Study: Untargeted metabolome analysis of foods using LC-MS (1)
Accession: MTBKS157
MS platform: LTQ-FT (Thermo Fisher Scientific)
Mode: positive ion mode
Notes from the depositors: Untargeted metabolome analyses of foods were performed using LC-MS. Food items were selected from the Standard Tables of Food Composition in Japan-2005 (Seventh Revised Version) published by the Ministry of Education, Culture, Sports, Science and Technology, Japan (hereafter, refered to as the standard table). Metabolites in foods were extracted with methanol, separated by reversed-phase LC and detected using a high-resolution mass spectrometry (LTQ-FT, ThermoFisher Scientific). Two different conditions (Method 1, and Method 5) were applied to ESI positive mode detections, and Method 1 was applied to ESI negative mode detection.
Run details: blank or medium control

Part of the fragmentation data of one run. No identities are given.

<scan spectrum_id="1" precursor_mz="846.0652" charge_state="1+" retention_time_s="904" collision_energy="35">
<m_z>802.205 837.195</m_z>
<RelativeIntensity>100 75</RelativeIntensity>
</scan>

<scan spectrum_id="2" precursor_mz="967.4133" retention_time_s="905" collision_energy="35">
<m_z>737.111 852.028</m_z>
<RelativeIntensity>100 26</RelativeIntensity>
</scan>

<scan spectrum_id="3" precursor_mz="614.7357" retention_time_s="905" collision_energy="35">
<m_z>512.448 537.631 558.658 594.195</m_z>
<RelativeIntensity>66 72 29 100</RelativeIntensity>
</scan>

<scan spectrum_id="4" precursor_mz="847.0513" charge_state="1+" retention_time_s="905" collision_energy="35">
<m_z>345.710 582.204 628.974 726.265 838.585</m_z>
<RelativeIntensity>14 100 62 55 53</RelativeIntensity>
</scan>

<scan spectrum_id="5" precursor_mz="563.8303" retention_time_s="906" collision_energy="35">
<m_z>535.701 545.246 546.894</m_z>
<RelativeIntensity>100 61 52</RelativeIntensity>
</scan>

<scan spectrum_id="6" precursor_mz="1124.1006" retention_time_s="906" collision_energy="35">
<m_z>352.359 648.277 768.332 880.272 991.044 1106.084</m_z>
<RelativeIntensity>13 26 22 100 10 29</RelativeIntensity>
</scan>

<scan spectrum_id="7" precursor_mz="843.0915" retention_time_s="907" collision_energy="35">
<m_z>365.278</m_z>
<RelativeIntensity>100</RelativeIntensity>
</scan>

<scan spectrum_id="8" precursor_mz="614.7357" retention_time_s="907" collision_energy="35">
<m_z>553.077 577.635 579.819 585.819 601.486</m_z>
<RelativeIntensity>10 11 9 27 100</RelativeIntensity>
</scan>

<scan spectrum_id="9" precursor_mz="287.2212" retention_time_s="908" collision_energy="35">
<m_z>145.102 173.155 202.994 226.966 241.043</m_z>
<RelativeIntensity>44 100 31 37 23</RelativeIntensity>
</scan>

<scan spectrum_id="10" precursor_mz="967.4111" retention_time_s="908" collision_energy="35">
<m_z>264.141 355.719 371.387 867.719 903.207 908.546 949.228 954.662</m_z>
<RelativeIntensity>32 29 31 8 100 66 92 66</RelativeIntensity>
</scan>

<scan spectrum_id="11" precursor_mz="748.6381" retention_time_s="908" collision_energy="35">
<m_z>545.043 695.064 709.776 712.722</m_z>
<RelativeIntensity>100 34 59 67</RelativeIntensity>
</scan>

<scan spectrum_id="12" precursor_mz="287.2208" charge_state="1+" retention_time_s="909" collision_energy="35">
<m_z>163.158 175.053 187.015 189.223 216.943 229.079 245.052 245.973 269.138 277.962</m_z>
<RelativeIntensity>9 11 20 12 13 20 21 45 100 12</RelativeIntensity>
</scan>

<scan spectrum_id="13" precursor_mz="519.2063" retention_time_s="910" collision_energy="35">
<m_z>281.186 393.246 473.791 485.562 495.137 500.687 501.547 503.004</m_z>
<RelativeIntensity>56 35 6 22 4 100 8 89</RelativeIntensity>
</scan>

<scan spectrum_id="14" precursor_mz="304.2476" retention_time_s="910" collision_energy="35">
<m_z>199.164 227.158 228.172 242.980 257.814 259.097 262.834 281.280 286.306 287.044</m_z>
<RelativeIntensity>7 16 6 8 10 16 32 6 57 100</RelativeIntensity>
</scan>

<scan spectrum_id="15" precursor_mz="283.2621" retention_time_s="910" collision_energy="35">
<m_z>94.932 120.947 162.985 185.211 213.131 241.173 241.939 255.202 265.163 269.072</m_z>
<RelativeIntensity>10 7 9 9 11 50 29 13 100 12</RelativeIntensity>
</scan>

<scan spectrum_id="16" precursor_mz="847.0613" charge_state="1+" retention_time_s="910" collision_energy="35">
<m_z>759.680 800.768</m_z>
<RelativeIntensity>24 100</RelativeIntensity>
</scan>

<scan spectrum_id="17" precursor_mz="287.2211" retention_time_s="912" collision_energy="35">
<m_z>124.073 125.025 149.144 158.858 174.852 223.107 231.053 251.074 258.898 269.213</m_z>
<RelativeIntensity>15 19 16 19 22 55 17 26 28 100</RelativeIntensity>
</scan>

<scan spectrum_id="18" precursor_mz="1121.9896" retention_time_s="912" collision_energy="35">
<m_z>678.495 778.165 858.087 876.149 878.172 970.887 990.088 991.168 1009.778 1093.163</m_z>
<RelativeIntensity>11 19 21 9 42 12 100 29 10 16</RelativeIntensity>
</scan>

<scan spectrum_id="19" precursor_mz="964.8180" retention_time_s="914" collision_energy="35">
<m_z>393.017 398.839 400.266 840.857 881.955 910.769 923.506</m_z>
<RelativeIntensity>23 57 99 100 97 95 27</RelativeIntensity>
</scan>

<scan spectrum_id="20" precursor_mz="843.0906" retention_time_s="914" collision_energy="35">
<m_z>788.311 805.828 807.690 821.540 824.659</m_z>
<RelativeIntensity>61 24 55 100 94</RelativeIntensity>
</scan>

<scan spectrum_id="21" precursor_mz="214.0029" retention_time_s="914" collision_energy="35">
<m_z>158.106 172.884 196.114</m_z>
<RelativeIntensity>8 100 7</RelativeIntensity>
</scan>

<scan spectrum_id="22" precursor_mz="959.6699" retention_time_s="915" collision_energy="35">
<m_z>682.907 939.364</m_z>
<RelativeIntensity>41 100</RelativeIntensity>
</scan>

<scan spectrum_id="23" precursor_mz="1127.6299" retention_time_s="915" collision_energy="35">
<m_z>870.148 1058.166</m_z>
<RelativeIntensity>66 100</RelativeIntensity>
</scan>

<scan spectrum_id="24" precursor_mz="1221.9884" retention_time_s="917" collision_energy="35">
<m_z>678.350 871.078 890.205 956.381 977.616 978.421 979.191 990.023 1090.146 1091.028</m_z>
<RelativeIntensity>11 9 20 12 11 15 13 28 100 9</RelativeIntensity>
</scan>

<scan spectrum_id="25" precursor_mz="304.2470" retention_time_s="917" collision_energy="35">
<m_z>227.255 244.082 245.971 259.019 262.909 263.722 269.215 281.045 286.859</m_z>
<RelativeIntensity>3 3 4 11 45 11 7 4 100</RelativeIntensity>
</scan>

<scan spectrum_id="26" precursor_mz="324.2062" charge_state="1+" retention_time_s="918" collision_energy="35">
<m_z>268.152</m_z>
<RelativeIntensity>100</RelativeIntensity>
</scan>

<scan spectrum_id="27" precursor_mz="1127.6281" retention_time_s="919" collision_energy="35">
<m_z>741.463</m_z>
<RelativeIntensity>100</RelativeIntensity>
</scan>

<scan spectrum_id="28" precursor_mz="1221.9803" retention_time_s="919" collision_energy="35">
<m_z>556.084 645.962 666.112 671.251 778.199 866.225 878.344 978.327 990.130 1090.129</m_z>
<RelativeIntensity>8 8 15 7 14 9 12 16 50 100</RelativeIntensity>
</scan>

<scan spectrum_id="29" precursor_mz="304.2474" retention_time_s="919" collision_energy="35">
<m_z>140.998 216.209 258.815 262.899 263.705 273.150 280.777 283.216 286.151 287.032</m_z>
<RelativeIntensity>6 6 18 59 13 9 10 7 83 100</RelativeIntensity>
</scan>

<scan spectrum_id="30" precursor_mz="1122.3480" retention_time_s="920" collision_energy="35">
<m_z>666.814 778.190 790.298 878.170 879.287 890.173 891.148 970.250 990.183 991.230</m_z>
<RelativeIntensity>5 18 4 47 10 44 9 5 100 33</RelativeIntensity>
</scan>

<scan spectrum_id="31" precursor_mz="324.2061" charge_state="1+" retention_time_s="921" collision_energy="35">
<m_z>212.043 268.172</m_z>
<RelativeIntensity>3 100</RelativeIntensity>
</scan>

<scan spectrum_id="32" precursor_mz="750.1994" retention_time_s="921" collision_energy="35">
<m_z>522.641 705.105 706.717 730.787 740.216</m_z>
<RelativeIntensity>12 100 21 47 23</RelativeIntensity>
</scan>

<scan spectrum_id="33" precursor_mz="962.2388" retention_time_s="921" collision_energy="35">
<m_z>706.885 809.727 860.852 862.444 931.346 943.926</m_z>
<RelativeIntensity>16 35 21 35 100 53</RelativeIntensity>
</scan>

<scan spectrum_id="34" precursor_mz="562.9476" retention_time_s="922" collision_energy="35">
<m_z>375.107 417.936 474.727 493.756 516.130 517.396 534.145 535.461 546.079</m_z>
<RelativeIntensity>75 100 21 34 38 41 48 46 43</RelativeIntensity>
</scan>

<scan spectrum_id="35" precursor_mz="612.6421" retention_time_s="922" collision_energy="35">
<m_z>463.770 516.238 570.562 571.713 576.065 577.503 594.439 595.289</m_z>
<RelativeIntensity>94 61 17 85 79 27 100 59</RelativeIntensity>
</scan>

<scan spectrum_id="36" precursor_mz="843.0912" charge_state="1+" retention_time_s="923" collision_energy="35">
<m_z>323.224 812.562</m_z>
<RelativeIntensity>13 100</RelativeIntensity>
</scan>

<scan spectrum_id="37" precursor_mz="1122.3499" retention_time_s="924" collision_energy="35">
<m_z>418.939 778.080 790.417 857.704 879.345 890.049 990.147 991.291</m_z>
<RelativeIntensity>9 4 27 15 4 30 100 36</RelativeIntensity>
</scan>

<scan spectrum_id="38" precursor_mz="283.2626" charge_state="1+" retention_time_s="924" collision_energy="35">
<m_z>171.183 179.191 199.125 241.153 242.062 247.211 255.321 260.109 265.183 266.938</m_z>
<RelativeIntensity>4 4 5 36 7 28 11 9 100 4</RelativeIntensity>
</scan>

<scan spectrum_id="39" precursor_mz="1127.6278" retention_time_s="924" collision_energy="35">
<m_z>391.330</m_z>
<RelativeIntensity>100</RelativeIntensity>
</scan>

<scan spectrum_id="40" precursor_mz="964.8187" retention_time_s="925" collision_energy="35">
<m_z>905.669 909.231 955.144</m_z>
<RelativeIntensity>25 14 100</RelativeIntensity>
</scan>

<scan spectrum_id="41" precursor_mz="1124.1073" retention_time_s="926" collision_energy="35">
<m_z>630.252 647.175 762.188 892.195 991.245 992.221 1043.486</m_z>
<RelativeIntensity>40 68 100 62 83 99 60</RelativeIntensity>
</scan>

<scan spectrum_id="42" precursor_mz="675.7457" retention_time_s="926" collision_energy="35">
<m_z>364.415 587.173 594.269 640.684</m_z>
<RelativeIntensity>58 100 75 52</RelativeIntensity>
</scan>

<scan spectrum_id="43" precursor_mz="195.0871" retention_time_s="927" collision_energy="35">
<m_z>133.038 138.033 139.040 151.032 153.987 176.819</m_z>
<RelativeIntensity>9 100 3 10 7 10</RelativeIntensity>
</scan>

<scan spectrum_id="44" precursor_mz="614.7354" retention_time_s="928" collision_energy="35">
<m_z>266.996 510.765 514.901 568.200 579.113 591.572 592.815 597.018</m_z>
<RelativeIntensity>55 47 33 26 26 60 100 30</RelativeIntensity>
</scan>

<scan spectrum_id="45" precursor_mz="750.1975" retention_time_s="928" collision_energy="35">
<m_z>391.751 685.634 709.005 731.118 731.897</m_z>
<RelativeIntensity>14 70 13 100 33</RelativeIntensity>
</scan>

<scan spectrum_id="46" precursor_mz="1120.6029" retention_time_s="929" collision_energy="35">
<m_z>343.126 549.137 666.464 889.512 890.230 990.188</m_z>
<RelativeIntensity>13 10 100 91 44 57</RelativeIntensity>
</scan>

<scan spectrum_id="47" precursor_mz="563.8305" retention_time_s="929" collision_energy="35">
<m_z>199.041 523.172 528.488 531.204 537.101 545.539 549.769 557.424</m_z>
<RelativeIntensity>7 58 19 11 41 98 53 100</RelativeIntensity>
</scan>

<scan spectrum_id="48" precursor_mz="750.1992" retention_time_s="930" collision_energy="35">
<m_z>353.046 420.060 619.560 661.193 690.444 731.729</m_z>
<RelativeIntensity>100 37 44 68 44 86</RelativeIntensity>
</scan>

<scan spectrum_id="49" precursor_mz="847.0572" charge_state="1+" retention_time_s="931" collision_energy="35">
<m_z>667.669 677.888 793.851 800.414 801.784 811.154 824.581 827.535</m_z>
<RelativeIntensity>5 43 20 30 22 45 100 16</RelativeIntensity>
</scan>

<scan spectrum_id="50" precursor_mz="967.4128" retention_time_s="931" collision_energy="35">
<m_z>495.201 514.289</m_z>
<RelativeIntensity>98 100</RelativeIntensity>
</scan>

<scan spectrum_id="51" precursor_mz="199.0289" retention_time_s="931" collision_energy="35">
<m_z>94.870 98.973 106.948 111.096 114.013 128.026 157.064 157.986 163.183 181.078</m_z>
<RelativeIntensity>19 14 48 31 18 18 15 100 52 39</RelativeIntensity>
</scan>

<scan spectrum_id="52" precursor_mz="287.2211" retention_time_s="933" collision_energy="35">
<m_z>145.045 174.854 223.116 224.973 227.214 230.862 241.092 263.886 269.080 270.050</m_z>
<RelativeIntensity>13 26 14 24 28 17 23 16 100 16</RelativeIntensity>
</scan>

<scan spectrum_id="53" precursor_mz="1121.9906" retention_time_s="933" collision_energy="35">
<m_z>554.106 678.069 757.729 766.145 778.231 878.110 879.621 890.049 990.192 991.147</m_z>
<RelativeIntensity>10 9 6 6 24 37 16 24 100 8</RelativeIntensity>
</scan>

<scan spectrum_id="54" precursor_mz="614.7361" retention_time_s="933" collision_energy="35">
<m_z>318.298 523.176 539.195 549.118 551.632 563.217 566.627 577.053 585.844 596.818</m_z>
<RelativeIntensity>40 44 33 100 39 59 35 89 75 57</RelativeIntensity>
</scan>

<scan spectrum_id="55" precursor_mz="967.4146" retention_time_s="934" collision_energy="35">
<m_z>646.368 666.895 920.699 954.872 958.618</m_z>
<RelativeIntensity>30 70 100 16 20</RelativeIntensity>
</scan>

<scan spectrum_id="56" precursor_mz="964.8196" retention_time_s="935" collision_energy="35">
<m_z>631.245 886.013 893.224 899.120</m_z>
<RelativeIntensity>17 94 100 54</RelativeIntensity>
</scan>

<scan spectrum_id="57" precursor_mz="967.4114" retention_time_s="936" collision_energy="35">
<m_z>464.304 725.280 859.813 911.857 937.336</m_z>
<RelativeIntensity>53 28 69 100 70</RelativeIntensity>
</scan>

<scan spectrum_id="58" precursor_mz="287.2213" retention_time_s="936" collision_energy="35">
<m_z>143.092 175.055 187.218 189.236 199.174 203.175 225.102 245.995 264.262 269.124</m_z>
<RelativeIntensity>15 7 31 8 38 10 9 31 21 100</RelativeIntensity>
</scan>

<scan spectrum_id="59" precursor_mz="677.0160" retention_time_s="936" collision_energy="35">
<m_z>472.056 561.746 631.068 635.544 659.226 667.552 668.992</m_z>
<RelativeIntensity>39 53 9 24 100 45 68</RelativeIntensity>
</scan>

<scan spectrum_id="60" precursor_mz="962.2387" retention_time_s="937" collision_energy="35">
<m_z>677.406 746.865 847.422 883.899 891.511 917.512</m_z>
<RelativeIntensity>27 100 16 47 19 18</RelativeIntensity>
</scan>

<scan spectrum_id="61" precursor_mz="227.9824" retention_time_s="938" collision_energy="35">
<m_z>186.950</m_z>
<RelativeIntensity>100</RelativeIntensity>
</scan>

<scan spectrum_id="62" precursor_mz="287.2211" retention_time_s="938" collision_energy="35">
<m_z>161.158 188.889 213.134 216.946 225.163 226.788 240.913 245.766 259.228 269.096</m_z>
<RelativeIntensity>7 8 20 7 20 8 12 25 13 100</RelativeIntensity>
</scan>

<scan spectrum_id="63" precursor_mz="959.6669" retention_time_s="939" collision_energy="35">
<m_z>937.041 941.682</m_z>
<RelativeIntensity>100 89</RelativeIntensity>
</scan>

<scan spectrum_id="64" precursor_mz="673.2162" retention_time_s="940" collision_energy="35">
<m_z>629.909</m_z>
<RelativeIntensity>100</RelativeIntensity>
</scan>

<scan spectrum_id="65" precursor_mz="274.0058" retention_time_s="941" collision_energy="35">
<m_z>137.074 230.112 232.900 246.153 255.192 255.805</m_z>
<RelativeIntensity>40 36 100 24 87 49</RelativeIntensity>
</scan>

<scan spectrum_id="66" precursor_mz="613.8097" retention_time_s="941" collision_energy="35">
<m_z>357.116 542.025 550.065 572.406 578.963 581.183 583.873 595.681 596.520 611.819</m_z>
<RelativeIntensity>33 22 11 50 26 29 34 25 100 44</RelativeIntensity>
</scan>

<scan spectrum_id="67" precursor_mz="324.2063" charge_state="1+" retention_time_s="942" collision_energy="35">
<m_z>268.153</m_z>
<RelativeIntensity>100</RelativeIntensity>
</scan>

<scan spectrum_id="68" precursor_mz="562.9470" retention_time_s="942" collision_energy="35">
<m_z>178.072 417.817 456.396 516.968 519.956 522.182 532.857 534.972</m_z>
<RelativeIntensity>83 13 100 23 20 55 13 10</RelativeIntensity>
</scan>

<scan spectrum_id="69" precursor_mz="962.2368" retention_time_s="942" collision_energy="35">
<m_z>321.482 375.180 851.771 900.381</m_z>
<RelativeIntensity>53 66 100 50</RelativeIntensity>
</scan>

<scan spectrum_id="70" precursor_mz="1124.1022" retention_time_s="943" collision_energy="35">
<m_z>880.482 891.102 892.378 992.254 1083.780</m_z>
<RelativeIntensity>26 74 100 29 26</RelativeIntensity>
</scan>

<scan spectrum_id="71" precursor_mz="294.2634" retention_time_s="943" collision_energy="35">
<m_z>249.073 276.021</m_z>
<RelativeIntensity>100 8</RelativeIntensity>
</scan>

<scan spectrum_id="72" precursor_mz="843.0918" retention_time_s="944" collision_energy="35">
<m_z>559.126 634.622 640.868 742.850 782.208 808.434 824.185</m_z>
<RelativeIntensity>64 39 37 43 100 53 54</RelativeIntensity>
</scan>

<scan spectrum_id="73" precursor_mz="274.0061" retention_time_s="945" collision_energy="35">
<m_z>147.194 148.985 163.156 202.775 217.050 230.033 233.044 253.069 256.264 259.069</m_z>
<RelativeIntensity>33 26 24 9 13 18 100 12 47 30</RelativeIntensity>
</scan>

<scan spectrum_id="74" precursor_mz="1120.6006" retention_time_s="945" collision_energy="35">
<m_z>684.626 878.000 978.751 990.125</m_z>
<RelativeIntensity>5 100 31 32</RelativeIntensity>
</scan>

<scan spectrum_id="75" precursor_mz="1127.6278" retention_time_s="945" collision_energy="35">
<m_z>506.172 749.156 782.000 894.691 929.872</m_z>
<RelativeIntensity>100 7 8 17 23</RelativeIntensity>
</scan>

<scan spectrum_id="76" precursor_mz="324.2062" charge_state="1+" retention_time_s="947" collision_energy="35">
<m_z>268.252</m_z>
<RelativeIntensity>100</RelativeIntensity>
</scan>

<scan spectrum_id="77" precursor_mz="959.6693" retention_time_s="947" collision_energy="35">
<m_z>506.429 941.474</m_z>
<RelativeIntensity>87 100</RelativeIntensity>
</scan>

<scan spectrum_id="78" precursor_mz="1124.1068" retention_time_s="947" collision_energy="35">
<m_z>546.039 738.580 792.217 992.587 1040.080 1044.657</m_z>
<RelativeIntensity>42 59 35 97 65 100</RelativeIntensity>
</scan>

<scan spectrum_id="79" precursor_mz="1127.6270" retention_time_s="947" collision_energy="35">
<m_z>469.027 915.553 1052.267</m_z>
<RelativeIntensity>100 51 83</RelativeIntensity>
</scan>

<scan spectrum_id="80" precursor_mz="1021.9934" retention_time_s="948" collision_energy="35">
<m_z>475.227 546.210 555.239 778.047 789.816 871.283 890.193 891.256 940.125 994.069</m_z>
<RelativeIntensity>13 8 10 44 32 12 100 13 34 14</RelativeIntensity>
</scan>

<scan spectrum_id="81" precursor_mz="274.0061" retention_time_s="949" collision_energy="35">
<m_z>125.040 148.997 163.165 172.159 198.991 245.269 257.288 258.110</m_z>
<RelativeIntensity>61 67 100 33 39 72 21 71</RelativeIntensity>
</scan>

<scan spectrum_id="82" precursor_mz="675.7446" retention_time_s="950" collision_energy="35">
<m_z>310.720 571.552 594.564 596.650 631.591 634.010 639.905 661.271 662.009</m_z>
<RelativeIntensity>6 17 16 13 34 27 37 55 100</RelativeIntensity>
</scan>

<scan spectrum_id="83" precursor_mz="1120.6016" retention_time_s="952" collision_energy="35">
<m_z>452.076 778.576 858.296 878.219 989.994</m_z>
<RelativeIntensity>24 10 9 25 100</RelativeIntensity>
</scan>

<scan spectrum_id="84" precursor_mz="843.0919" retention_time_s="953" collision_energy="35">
<m_z>741.607 780.573 803.647 809.917 827.841</m_z>
<RelativeIntensity>10 8 100 50 28</RelativeIntensity>
</scan>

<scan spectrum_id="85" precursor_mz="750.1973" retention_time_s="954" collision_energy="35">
<m_z>529.354 678.835 708.674 732.929 741.682</m_z>
<RelativeIntensity>14 32 11 22 100</RelativeIntensity>
</scan>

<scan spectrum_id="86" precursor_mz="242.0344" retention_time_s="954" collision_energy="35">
<m_z>93.031 109.073 162.993 200.915 205.209 210.129 213.958 218.854 224.008 234.213</m_z>
<RelativeIntensity>3 5 7 100 6 4 16 13 14 14</RelativeIntensity>
</scan>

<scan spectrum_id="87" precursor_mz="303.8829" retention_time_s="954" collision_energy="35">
<m_z>226.757 243.261 262.893 280.741 282.078 286.164 287.065</m_z>
<RelativeIntensity>10 3 100 15 5 20 3</RelativeIntensity>
</scan>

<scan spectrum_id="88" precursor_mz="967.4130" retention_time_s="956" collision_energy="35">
<m_z>329.486 361.136 933.128 949.219</m_z>
<RelativeIntensity>34 19 100 56</RelativeIntensity>
</scan>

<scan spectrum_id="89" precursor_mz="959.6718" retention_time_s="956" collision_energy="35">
<m_z>919.245 923.161 928.702</m_z>
<RelativeIntensity>39 44 100</RelativeIntensity>
</scan>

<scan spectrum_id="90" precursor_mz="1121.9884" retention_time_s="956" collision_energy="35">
<m_z>544.778 766.181 767.049 971.108 989.848</m_z>
<RelativeIntensity>17 100 35 7 12</RelativeIntensity>
</scan>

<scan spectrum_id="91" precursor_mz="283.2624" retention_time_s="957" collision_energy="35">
<m_z>121.013 177.041 199.097 213.129 241.086 241.902 247.149 254.866 265.320 266.225</m_z>
<RelativeIntensity>12 8 18 6 60 33 22 10 100 10</RelativeIntensity>
</scan>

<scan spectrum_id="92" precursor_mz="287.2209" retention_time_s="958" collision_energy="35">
<m_z>162.996 175.020 177.159 199.035 216.238 227.219 259.084 266.893 269.230 270.087</m_z>
<RelativeIntensity>17 14 8 20 10 11 8 14 100 12</RelativeIntensity>
</scan>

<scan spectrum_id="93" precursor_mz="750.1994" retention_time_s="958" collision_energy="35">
<m_z>516.625 533.443 708.772 729.818 733.536</m_z>
<RelativeIntensity>21 5 33 100 6</RelativeIntensity>
</scan>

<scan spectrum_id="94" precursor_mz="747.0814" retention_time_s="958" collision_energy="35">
<m_z>695.836 702.755 728.208 729.145</m_z>
<RelativeIntensity>46 10 12 100</RelativeIntensity>
</scan>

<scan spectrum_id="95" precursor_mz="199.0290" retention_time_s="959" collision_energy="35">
<m_z>100.055 108.948 111.076 121.887 138.069 155.087 157.933 162.815 170.927 181.023</m_z>
<RelativeIntensity>37 80 88 34 44 46 100 61 48 67</RelativeIntensity>
</scan>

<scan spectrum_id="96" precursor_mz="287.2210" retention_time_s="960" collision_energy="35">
<m_z>176.883 199.003 201.079 203.211 225.128 226.144 241.192 244.898 246.954 269.297</m_z>
<RelativeIntensity>15 31 27 16 51 24 41 12 12 100</RelativeIntensity>
</scan>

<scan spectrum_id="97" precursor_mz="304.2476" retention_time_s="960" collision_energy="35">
<m_z>177.079 223.866 228.132 258.726 263.150 263.897 280.761 281.888 286.898 287.944</m_z>
<RelativeIntensity>13 4 17 10 100 5 41 87 89 21</RelativeIntensity>
</scan>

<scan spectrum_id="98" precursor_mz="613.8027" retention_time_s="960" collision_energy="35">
<m_z>358.114 508.984 534.882 560.693 567.422 572.743 585.917 594.450 595.379 596.895</m_z>
<RelativeIntensity>40 10 17 8 7 13 23 22 100 17</RelativeIntensity>
</scan>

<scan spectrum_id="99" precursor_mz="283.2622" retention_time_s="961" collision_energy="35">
<m_z>94.867 135.092 149.109 165.077 213.180 239.194 241.166 241.874 247.233 265.203</m_z>
<RelativeIntensity>5 10 5 4 24 6 47 18 18 100</RelativeIntensity>
</scan>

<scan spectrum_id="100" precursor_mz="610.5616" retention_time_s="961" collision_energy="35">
<m_z>205.134 355.017 356.177 565.184 567.553 574.502 575.820 591.510 592.992</m_z>
<RelativeIntensity>28 59 30 100 52 23 19 32 74</RelativeIntensity>
</scan>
